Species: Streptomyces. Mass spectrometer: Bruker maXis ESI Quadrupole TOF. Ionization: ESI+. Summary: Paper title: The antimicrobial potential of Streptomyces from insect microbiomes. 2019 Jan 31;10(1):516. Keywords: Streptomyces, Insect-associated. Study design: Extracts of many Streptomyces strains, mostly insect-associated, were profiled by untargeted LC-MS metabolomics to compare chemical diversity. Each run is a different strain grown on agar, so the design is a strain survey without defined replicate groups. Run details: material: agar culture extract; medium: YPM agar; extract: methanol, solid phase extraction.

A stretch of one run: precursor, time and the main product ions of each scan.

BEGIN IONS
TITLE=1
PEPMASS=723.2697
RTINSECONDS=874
158.9659 42
200.9525 52
213.9642 287
248.0311 49
249.0492 112
309.9828 38
317.0459 33
327.9972 36
342.0455 518
343.0491 57
360.0555 999
361.0578 186
362.0625 59
378.9132 38
397.0157 72
404.0014 48
422.0107 240
440.0219 755
441.0253 144
442.0267 41
723.2701 57
END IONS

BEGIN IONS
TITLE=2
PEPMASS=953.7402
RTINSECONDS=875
158.9663 13
179.0009 13
193.0539 14
200.9536 12
226.9514 18
263.0958 10
297.2965 28
311.3121 14
315.3058 10
529.4286 9
549.4345 10
949.8064 8
951.7286 9
953.7429 999
END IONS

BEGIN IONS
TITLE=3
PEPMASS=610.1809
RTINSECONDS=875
147.0672 135
200.9531 163
221.0841 580
222.0843 58
223.0839 99
239.0945 40
266.9989 787
267.9987 143
268.9973 84
281.0509 492
282.0506 139
283.0486 102
285.0083 122
299.0618 51
326.9654 116
355.0695 999
356.0696 282
357.0674 208
358.0676 38
400.9840 243
401.9857 107
415.0352 137
END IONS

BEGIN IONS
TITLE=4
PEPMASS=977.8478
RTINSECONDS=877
158.9652 35
200.9524 44
226.9527 47
937.8641 39
938.8633 23
977.8529 999
END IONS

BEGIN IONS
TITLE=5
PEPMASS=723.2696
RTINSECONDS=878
174.9548 36
195.9563 39
200.9525 56
213.9642 301
242.9413 25
248.0301 44
249.0461 141
309.9861 43
310.9277 27
317.0498 33
327.9944 48
342.0462 351
343.0477 56
360.0558 999
361.0598 104
378.9145 23
379.0074 32
397.0142 55
422.0119 167
440.0220 678
441.0256 40
723.2744 67
END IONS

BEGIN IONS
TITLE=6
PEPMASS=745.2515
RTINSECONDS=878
200.9525 92
203.9186 92
218.9186 51
235.9467 454
331.9662 152
349.9774 496
360.0576 247
400.9879 75
418.9957 53
443.9945 999
444.9976 137
462.0044 721
463.0074 47
633.2263 169
745.2562 805
END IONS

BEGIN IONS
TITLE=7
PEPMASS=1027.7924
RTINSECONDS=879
200.9523 71
226.9515 90
783.6836 39
1025.8009 430
1027.7988 999
END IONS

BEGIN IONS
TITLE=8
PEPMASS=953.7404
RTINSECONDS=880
158.9649 9
179.0042 10
193.0540 9
200.9539 22
226.9510 16
277.1443 10
297.2972 20
311.3112 11
445.3324 17
446.3360 9
529.4279 10
530.4247 9
697.6138 9
953.7440 999
END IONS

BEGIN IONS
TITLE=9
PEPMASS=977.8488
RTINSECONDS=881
158.9653 19
200.9551 35
226.9523 41
572.8767 25
937.8608 21
938.8622 25
940.8626 19
977.8515 999
END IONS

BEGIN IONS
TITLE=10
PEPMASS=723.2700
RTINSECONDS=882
158.9659 35
200.9529 35
206.0430 25
213.9649 326
226.9512 29
248.0282 25
249.0501 137
309.9862 27
342.0455 415
343.0470 80
360.0564 999
361.0592 131
362.0655 34
379.0055 26
394.9044 27
397.0155 31
403.9982 28
422.0114 234
440.0215 720
441.0242 102
452.8839 25
723.2729 73
END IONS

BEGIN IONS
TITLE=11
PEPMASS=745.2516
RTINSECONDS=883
190.9422 51
200.9533 121
203.9207 66
217.9363 79
235.9469 459
331.9670 108
349.9772 515
360.0552 152
361.0606 76
400.9872 88
418.9927 66
443.9948 999
444.9967 113
462.0037 695
463.0058 128
464.0081 45
519.1971 82
633.2281 197
634.2308 65
745.2542 779
END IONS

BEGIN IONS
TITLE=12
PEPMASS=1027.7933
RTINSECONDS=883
200.9552 112
226.9513 70
1023.8585 48
1025.8009 744
1027.7968 999
END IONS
